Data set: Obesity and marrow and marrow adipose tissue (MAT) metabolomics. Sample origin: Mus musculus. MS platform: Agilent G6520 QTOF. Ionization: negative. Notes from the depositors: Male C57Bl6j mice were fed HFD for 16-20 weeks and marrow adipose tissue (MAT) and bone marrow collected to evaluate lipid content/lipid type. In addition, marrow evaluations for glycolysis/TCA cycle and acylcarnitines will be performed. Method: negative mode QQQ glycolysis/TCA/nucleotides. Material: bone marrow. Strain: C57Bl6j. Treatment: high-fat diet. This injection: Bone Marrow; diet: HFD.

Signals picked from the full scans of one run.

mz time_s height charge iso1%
892.657 501 1.7e3 - -
664.747 501 1.6e3 - -
1060.581 501 1.4e3 - -
777.709 501 1.3e3 - -
686.787 501 1.3e3 - -
1070.637 501 1.3e3 - -
600.785 501 1.2e3 - -
1172.555 501 1.1e3 - -
854.683 501 1.1e3 - -
368.896 502 4.0e3 - -
1046.614 502 3.5e3 - -
816.713 502 3.5e3 - -
1154.564 502 2.7e3 - -
982.634 502 1.7e3 - -
1024.625 502 1.6e3 - -
994.626 502 1.6e3 1 78
970.651 502 1.6e3 - -
934.645 502 1.5e3 - -
1105.580 502 1.5e3 - -
694.797 502 1.4e3 - -
916.691 502 1.3e3 - -
947.630 502 1.3e3 - -
1162.545 502 1.3e3 - -
1110.583 502 1.3e3 - -
772.721 502 1.2e3 - -
822.686 502 1.2e3 - -
1107.576 502 1.2e3 - -
859.683 502 1.2e3 - -
562.807 502 1.1e3 - -
759.701 502 1.1e3 - -
1187.542 502 1.1e3 - -
812.684 503 1.8e3 - -
782.706 503 1.5e3 - -
752.838 503 1.3e3 - -
1129.571 503 1.3e3 - -
1138.572 503 1.3e3 - -
428.850 503 1.3e3 - -
870.646 503 1.3e3 - -
912.661 503 1.2e3 - -
859.701 503 1.2e3 - -
1182.563 503 1.1e3 - -
622.755 504 2.2e3 - -
942.653 504 2.0e3 - -
604.863 504 1.8e3 - -
916.669 504 1.4e3 - -
1164.543 504 1.4e3 - -
802.725 504 1.3e3 - -
1040.594 504 1.3e3 - -
832.686 504 1.3e3 - -
1144.574 504 1.3e3 - -
950.636 504 1.2e3 - -
855.685 504 1.2e3 - -
866.666 504 1.2e3 - -
825.714 504 1.2e3 - -
410.904 505 5.0e3 - -
458.910 505 3.9e3 - -
922.669 505 2.2e3 - -
942.643 505 2.0e3 - -
400.870 506 4.1e3 - -
670.833 506 1.5e3 - -
1040.609 506 1.5e3 - -
1038.608 506 1.5e3 - -
1088.593 506 1.5e3 - -
1030.619 506 1.4e3 - -
908.677 506 1.4e3 - -
888.659 506 1.4e3 1 87
1080.591 506 1.3e3 - -
835.682 506 1.3e3 - -
1023.615 506 1.2e3 - -
1153.571 506 1.2e3 - -
938.649 506 1.2e3 - -
1043.618 506 1.1e3 - -
376.908 507 3.7e3 - -
546.829 507 3.1e3 - -
564.872 507 2.7e3 - -
1134.595 507 2.2e3 - -
966.647 507 1.6e3 - -
1072.606 507 1.4e3 1 77
1018.613 507 1.3e3 - -
672.762 507 1.2e3 - -
1062.621 507 1.2e3 - -
931.680 507 1.2e3 - -
1146.565 507 1.1e3 - -
930.691 508 3.5e3 - -
598.790 508 2.0e3 - -
522.866 508 1.8e3 - -
436.865 508 1.5e3 - -
1076.597 508 1.4e3 - -
574.755 508 1.4e3 - -
1136.581 508 1.4e3 - -
1194.558 508 1.4e3 - -
1077.583 508 1.4e3 1 91
988.656 508 1.3e3 - -
1047.619 508 1.2e3 - -
718.762 509 2.9e3 - -
894.640 509 2.1e3 - -
1156.549 509 1.6e3 1 66
752.753 509 1.6e3 - -
1034.595 509 1.2e3 - -
346.020 509 1.2e3 - -
923.637 509 1.2e3 - -
364.816 509 1.1e3 - -
310.936 510 4.8e3 - -
824.727 510 4.0e3 - -
1048.605 510 3.4e3 - -
728.727 510 3.1e3 - -
882.698 510 2.3e3 - -
646.795 510 2.1e3 - -
606.792 510 1.8e3 - -
964.672 510 1.7e3 - -
1164.534 510 1.7e3 - -
370.893 510 1.6e3 - -
1020.602 510 1.4e3 - -
806.701 510 1.4e3 - -
984.628 510 1.4e3 - -
1101.571 510 1.3e3 - -
1019.607 510 1.3e3 - -
779.699 510 1.3e3 - -
937.648 510 1.2e3 - -
837.670 510 1.2e3 - -
1029.607 510 1.2e3 - -
1066.612 510 1.2e3 - -
749.718 510 1.1e3 - -
1180.549 510 1.1e3 - -
1051.596 510 1.1e3 - -
506.835 511 3.3e3 - -
516.866 511 3.2e3 - -
440.863 511 2.6e3 - -
864.704 511 2.6e3 - -
1104.584 511 1.9e3 - -
818.709 511 1.8e3 - -
1192.564 511 1.6e3 - -
1014.629 511 1.5e3 - -
1102.577 511 1.5e3 - -
941.647 511 1.4e3 - -
1188.544 511 1.4e3 - -
914.651 511 1.3e3 - -
995.617 511 1.2e3 - -
948.625 511 1.1e3 - -
1166.546 511 1.1e3 - -
989.640 511 1.1e3 - -
1112.562 511 1.1e3 - -
1083.566 511 1.1e3 - -
1152.576 512 3.1e3 - -
540.912 512 3.1e3 - -
776.728 512 2.9e3 - -
1000.605 512 2.8e3 - -
1028.639 512 2.6e3 - -
670.761 512 2.3e3 - -
874.681 512 2.1e3 - -
831.685 512 1.5e3 - -
1070.631 512 1.4e3 - -
807.681 512 1.4e3 - -
1056.588 512 1.4e3 - -
1042.618 512 1.4e3 - -
950.620 512 1.3e3 - -
883.677 512 1.3e3 - -
1135.565 512 1.2e3 - -
239.116 512 1.2e3 - -
842.655 512 1.2e3 - -
1183.542 512 1.2e3 - -
612.800 513 4.5e3 - -
1106.571 513 2.2e3 - -
768.717 513 1.9e3 - -
1086.606 513 1.7e3 - -
574.746 513 1.6e3 - -
786.692 513 1.5e3 - -
1100.584 513 1.4e3 - -
510.771 513 1.3e3 - -
143.021 513 1.3e3 - -
1044.614 513 1.3e3 - -
700.740 513 1.2e3 - -
850.709 513 1.2e3 - -
532.820 513 1.2e3 - -
282.256 513 1.2e3 - -
758.746 514 2.3e3 - -
652.796 514 1.9e3 - -
1058.577 514 1.8e3 - -
580.823 514 1.6e3 - -
990.628 514 1.6e3 1 64
1130.575 514 1.6e3 1 56
811.683 514 1.6e3 - -
828.681 514 1.6e3 - -
394.854 514 1.3e3 - -
759.690 514 1.3e3 - -
1043.603 514 1.2e3 - -
1128.584 514 1.1e3 - -
460.830 515 1.8e3 - -
1184.546 515 1.5e3 - -
566.787 515 1.4e3 - -
1040.601 515 1.4e3 - -
664.754 515 1.3e3 - -
1124.580 515 1.2e3 1 105
335.080 516 2.0e3 - -
238.968 516 1.1e3 - -
830.682 517 1.4e3 - -
181.967 517 1.3e3 - -
1049.601 517 1.3e3 - -
1074.590 517 1.2e3 - -
951.614 517 1.2e3 - -
